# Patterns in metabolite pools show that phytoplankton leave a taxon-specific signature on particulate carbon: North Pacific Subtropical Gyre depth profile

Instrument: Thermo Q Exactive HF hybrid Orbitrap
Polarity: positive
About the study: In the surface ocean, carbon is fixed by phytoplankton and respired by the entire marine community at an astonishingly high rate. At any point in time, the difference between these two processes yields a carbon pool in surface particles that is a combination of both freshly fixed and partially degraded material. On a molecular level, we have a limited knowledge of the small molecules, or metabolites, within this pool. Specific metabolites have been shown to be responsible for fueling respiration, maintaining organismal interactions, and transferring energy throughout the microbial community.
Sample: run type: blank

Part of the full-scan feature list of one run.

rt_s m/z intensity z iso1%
42 373.900 1.0e6 - -
42 787.842 9.9e5 - -
42 680.869 9.8e5 - -
42 577.862 9.6e5 - -
42 170.958 9.4e5 - -
42 470.890 8.3e5 - -
42 645.850 8.1e5 - -
42 728.835 7.9e5 1 41
42 713.837 7.7e5 - -
42 334.915 7.7e5 - -
42 538.878 7.1e5 - -
42 761.826 6.9e5 - -
42 660.848 6.7e5 1 30
42 125.038 6.3e5 - -
42 781.825 6.2e5 - -
42 796.823 5.6e5 1 54
42 288.922 2.6e7 1 4
42 498.902 2.2e7 1 8
42 566.889 1.8e7 1 9
42 356.910 1.5e7 1 5
42 634.877 1.5e7 1 9
42 424.897 1.4e7 1 7
42 702.864 1.2e7 1 10
42 492.885 1.1e7 1 7
42 560.872 9.8e6 1 10
42 628.860 8.2e6 1 18
42 696.847 6.9e6 1 21
42 764.835 5.2e6 1 21
42 832.822 3.7e6 1 24
42 733.850 2.5e6 1 12
42 631.868 2.5e6 - -
42 690.830 1.8e6 1 20
42 152.947 1.8e6 - -
42 758.818 1.4e6 - -
42 730.841 1.3e6 - -
42 261.961 1.3e6 - -
42 826.805 1.1e6 1 31
42 779.347 7.6e5 - -
42 708.351 7.5e5 - -
42 810.332 6.9e5 2 62
42 674.357 6.6e5 2 87
42 292.915 6.4e5 - -
42 677.366 6.2e5 - -
42 711.359 6.2e5 - -
42 776.338 6.1e5 - -
42 894.792 5.6e5 - -
42 632.370 5.6e5 - -
42 770.852 8.6e6 1 12
42 838.839 5.9e6 1 12
42 668.871 2.7e6 - -
42 699.856 2.6e6 1 10
42 767.843 2.5e6 - -
42 736.858 2.5e6 1 14
42 665.862 2.4e6 - -
42 600.883 2.3e6 - -
42 250.051 2.1e6 1 12
42 801.837 2.1e6 - -
42 597.875 1.9e6 - -
42 835.831 1.7e6 - -
42 804.846 1.7e6 - -
42 869.824 1.5e6 - -
42 413.266 1.4e6 - -
42 662.854 1.3e6 - -
42 798.829 1.1e6 - -
42 563.881 1.1e6 - -
42 872.833 1.1e6 - -
42 866.816 8.6e5 1 55
42 643.372 7.5e5 - -
42 669.372 7.2e5 - -
42 594.866 6.8e5 - -
42 742.344 6.5e5 2 78
42 703.366 6.3e5 - -
42 532.896 6.1e5 - -
42 242.926 6.1e5 - -
42 745.353 6.0e5 - -
42 737.360 6.0e5 2 58
42 768.345 6.0e5 - -
42 700.358 5.9e5 2 44
42 252.067 5.8e5 - -
42 847.334 5.8e5 - -
42 635.378 5.8e5 - -
42 666.364 5.6e5 - -
43 140.068 5.7e6 1 5
43 622.843 2.1e6 - -
43 111.040 6.1e6 - -
43 418.880 5.2e6 1 6
43 486.868 3.7e6 1 8
43 554.855 2.9e6 1 9
43 684.814 8.2e5 - -
43 752.801 6.8e5 - -
43 151.035 7.6e6 1 4
43 350.893 5.5e6 1 6
43 123.041 5.4e6 1 3
43 94.046 3.2e6 - -
43 323.932 3.0e6 1 8
43 282.905 2.7e6 - -
43 123.049 2.0e6 - -
43 480.851 1.5e6 - -
43 548.839 1.5e6 - -
43 616.826 1.3e6 - -
43 212.980 1.1e6 - -
43 152.036 8.5e5 - -
43 412.863 7.7e5 - -
43 453.890 7.7e5 - -
43 176.554 6.9e5 2 19
43 157.029 6.7e5 - -
43 124.041 6.0e5 - -
44 167.013 1.1e8 1 6
44 102.034 1.1e8 1 0
44 139.018 4.2e7 1 4
44 125.987 4.1e7 1 3
44 97.992 3.4e7 1 2
44 143.997 2.3e7 1 3
44 122.547 1.7e7 - -
44 255.944 1.6e7 1 5
44 296.971 1.4e7 1 8
44 90.526 1.1e7 - -
44 111.537 1.0e7 - -
44 208.040 1.0e7 1 7
44 186.019 1.0e7 1 4
44 102.536 9.7e6 - -
44 188.062 5.6e6 2 14
44 116.002 5.0e6 - -
44 91.024 3.2e6 - -
44 100.029 3.1e6 - -
44 385.902 2.8e6 - -
44 273.955 2.7e6 - -
44 171.006 2.7e6 - -
44 180.045 2.3e6 - -
44 102.971 2.2e6 - -
44 144.992 2.1e6 - -
44 123.115 2.1e6 - -
44 185.024 2.1e6 - -
44 102.533 1.6e6 - -
44 214.918 1.5e6 - -
44 280.993 1.5e6 - -
44 315.977 1.5e6 - -
44 274.950 1.5e6 - -
44 120.981 1.5e6 - -
44 232.928 1.4e6 - -
44 163.003 1.4e6 - -
44 162.008 1.1e6 - -
44 278.027 1.0e6 - -
44 227.045 1.0e6 - -
44 99.532 9.1e5 - -
44 143.011 9.0e5 - -
44 166.005 8.7e5 - -
44 339.069 8.0e5 - -
44 341.437 7.9e5 - -
44 426.929 7.9e5 - -
44 129.979 7.8e5 - -
44 112.039 7.5e5 - -
44 168.010 7.3e5 - -
44 91.028 7.2e5 - -
44 239.967 7.2e5 - -
44 171.992 6.9e5 - -
44 103.032 6.8e5 - -
44 342.938 6.8e5 - -
44 259.937 6.7e5 - -
44 515.861 6.3e5 - -
44 132.050 6.1e5 - -
44 181.040 6.0e5 - -
44 213.019 6.0e5 - -
44 147.990 5.9e5 - -
44 167.549 5.8e5 - -
44 344.876 5.7e5 - -
44 182.985 3.5e6 - -
44 111.021 2.5e6 - -
44 157.074 1.7e6 - -
44 139.988 1.6e6 - -
44 184.986 1.4e6 - -
44 156.991 1.2e6 - -
44 312.943 1.0e6 - -
44 112.018 8.6e5 - -
44 271.917 7.8e5 - -
44 141.984 5.7e5 - -
45 369.051 7.3e5 - -
45 122.082 6.8e5 - -
45 118.087 2.5e6 1 5
45 157.170 8.0e5 - -
45 139.143 6.1e5 - -
46 120.066 8.9e5 - -
46 120.102 8.3e5 - -
46 143.032 6.9e5 - -
46 97.077 1.8e6 1 5
46 102.092 1.6e6 1 5
46 101.108 5.8e5 - -
46 143.118 5.7e5 - -
46 117.103 9.4e6 1 5
46 169.072 4.4e6 1 5
46 106.087 2.6e6 1 4
46 130.050 2.6e6 - -
46 115.087 2.5e6 1 5
46 151.062 2.1e6 1 5
46 119.082 1.1e6 - -
46 136.051 1.1e6 - -
46 113.108 9.2e5 1 6
46 131.118 7.3e5 - -
46 191.054 6.4e5 - -
46 145.097 6.1e5 - -
47 153.077 4.7e6 1 5
47 99.092 2.3e6 1 5
47 111.092 2.1e6 1 6
47 104.071 2.0e6 1 4
47 100.076 1.8e6 - -
47 129.103 1.3e6 1 5
47 127.087 6.9e5 - -
47 147.113 5.9e5 - -
47 133.099 6.8e6 1 7
47 128.119 1.6e6 1 6
47 130.134 6.4e5 - -
47 129.053 1.3e6 - -
48 269.126 7.8e6 1 7
48 187.058 6.1e6 - -
48 154.990 4.6e6 - -
48 110.021 3.6e6 - -
48 124.087 3.5e6 1 6
48 135.066 3.4e6 - -
48 113.964 2.2e6 - -
48 122.072 1.6e6 - -
48 113.071 1.4e6 - -
48 132.102 1.3e6 - -
48 98.513 9.1e5 - -
48 118.123 8.8e5 - -
48 146.069 7.2e5 - -
48 148.061 5.9e5 - -
48 237.032 5.1e6 - -
48 167.999 1.5e6 - -
48 216.518 1.2e6 - -
48 126.972 9.8e5 - -
48 237.533 7.2e5 - -
48 131.974 6.8e5 - -
48 432.030 6.1e5 - -
48 143.040 6.0e5 - -
48 353.056 5.4e7 1 12
48 375.038 4.3e6 1 11
48 141.047 2.0e6 1 6
48 352.059 1.6e6 - -
48 705.105 1.4e6 1 19
48 189.074 1.3e6 1 6
48 169.978 7.1e5 - -
48 225.524 6.3e5 - -
49 243.059 7.2e5 - -
49 101.072 3.0e6 - -
49 202.033 1.0e6 - -
49 102.055 7.6e5 - -
49 259.032 6.9e5 - -
49 283.058 6.7e5 - -
49 155.054 5.9e5 - -
50 126.103 1.9e6 1 6
51 98.072 1.3e6 1 4
51 99.056 1.1e6 - -
51 140.082 8.5e5 - -
51 131.082 3.3e6 1 5
51 129.066 1.0e6 1 6
51 142.098 6.5e5 - -
51 114.067 6.3e5 - -
53 369.051 1.4e6 1 10
54 214.090 6.1e7 1 11
54 95.050 5.9e6 1 7
54 158.027 2.3e6 1 6
54 141.001 1.5e6 1 6
54 171.084 1.1e7 1 6
54 153.074 7.9e6 1 6
54 189.074 2.4e6 1 6
54 133.099 1.7e6 1 5
54 172.088 1.0e6 - -
54 154.077 6.8e5 - -
54 158.154 5.3e6 1 8
54 139.050 4.2e6 1 6
54 110.061 9.2e5 - -
54 202.180 1.5e6 1 9
55 173.079 3.4e7 1 6
55 151.097 1.4e7 1 6
55 231.084 6.9e6 1 8
55 196.155 4.8e6 1 8
55 168.123 4.7e6 1 6
55 209.102 2.6e6 1 7
55 254.160 2.0e6 1 10
55 226.129 6.7e5 1 7
56 215.090 1.5e6 - -
57 233.100 1.6e7 1 9
57 175.097 2.6e6 1 7
57 228.144 7.5e5 1 7
57 210.134 7.0e5 - -
57 238.165 6.4e5 - -
57 256.176 4.7e6 1 10
57 229.069 1.4e6 1 8
57 189.076 1.4e6 1 8
57 171.065 9.3e5 1 9
58 201.074 6.0e5 - -
58 182.081 1.2e6 1 10
59 275.122 6.8e5 - -
61 121.040 1.9e6 1 6
61 139.050 1.6e6 1 6
61 175.097 1.4e6 - -
61 171.085 8.4e5 - -
62 261.097 1.8e6 1 11
62 243.087 9.9e5 1 11
62 301.090 9.4e5 1 10
64 217.105 1.6e8 1 8
64 137.552 2.5e6 - -
64 391.285 1.5e6 1 27
64 437.217 1.0e6 1 14
64 201.131 7.7e5 - -
64 126.044 7.4e5 - -
64 279.192 6.2e5 1 17
64 90.056 6.2e5 - -
64 195.123 2.7e8 1 9
64 240.181 5.9e7 1 11
64 212.149 2.6e7 1 8
64 133.086 5.1e6 1 6
64 177.112 4.1e6 1 9
64 151.097 3.4e6 1 6
64 238.165 3.1e6 1 10
64 284.171 2.0e6 1 11
64 175.097 1.3e6 - -
64 272.171 9.1e5 1 12
64 279.075 8.7e5 - -
64 249.042 7.3e5 - -
64 249.095 7.2e5 - -
64 231.116 7.1e5 - -
64 107.071 6.5e5 - -
64 210.059 6.4e5 - -
64 256.176 5.8e5 - -
65 116.071 4.3e6 1 5
66 157.084 3.2e6 1 6
66 231.084 1.3e6 1 9
66 209.102 6.9e5 - -
66 254.160 5.9e5 - -
67 174.137 2.5e6 1 9
67 128.131 9.8e5 1 6
67 166.087 8.6e5 1 9
74 268.176 1.8e6 1 11
75 245.100 2.3e6 1 8
75 194.118 1.2e6 - -
75 223.118 1.2e6 1 9
76 141.047 6.4e5 1 7
76 195.123 1.4e7 1 9
76 175.097 7.3e5 - -
78 239.149 2.4e6 1 9
78 284.207 1.8e6 1 11
78 256.176 8.2e5 1 11
78 261.131 6.1e5 1 11
78 100.076 2.2e6 1 5
81 116.017 6.9e5 - -
82 266.160 9.6e5 1 13
94 117.055 9.2e5 - -
94 312.202 1.7e7 1 14
94 284.171 1.4e7 1 12
94 267.144 1.2e7 1 12
94 289.126 8.7e6 1 12
94 99.045 9.3e5 1 4
95 249.133 2.3e6 1 12
97 283.175 5.6e5 - -
97 114.092 2.0e7 1 6
97 149.117 1.4e6 - -
97 231.116 7.6e5 - -
97 300.202 7.1e5 1 12
102 102.092 1.2e6 1 5
112 149.024 1.2e6 - -
115 208.116 9.5e5 1 8
115 191.090 6.1e5 1 11
115 103.087 1.4e6 - -
124 328.197 9.6e5 1 14
124 356.228 6.4e5 1 16
125 275.113 9.3e5 1 14
133 229.107 9.7e5 1 10
141 142.098 8.9e5 - -
141 127.087 5.7e5 1 5
142 148.106 6.1e6 1 1
142 165.133 1.6e6 1 4
142 149.109 6.4e5 - -
142 100.087 6.4e5 - -
154 127.039 1.1e6 - -
154 136.062 7.4e5 - -
154 110.061 7.3e5 - -
154 141.047 6.4e5 - -
155 179.093 6.3e5 - -
155 129.066 1.3e6 - -
162 231.116 7.1e5 - -
162 136.062 7.3e5 - -
162 141.047 6.7e5 - -
163 298.186 6.9e5 1 12
164 98.072 1.6e6 - -
164 99.056 1.4e6 - -
164 119.082 1.2e6 - -
171 136.062 6.8e5 - -
171 141.047 6.0e5 - -
176 228.069 1.9e6 1 9
176 231.116 1.0e6 - -
176 141.047 7.0e5 - -
176 104.071 6.6e5 - -
176 136.062 6.0e5 - -
177 294.191 4.3e6 1 13
177 249.133 3.8e6 1 11
177 271.115 1.8e6 1 12
178 266.160 3.5e6 1 11
178 99.045 1.0e6 1 5
180 185.115 9.7e5 1 8
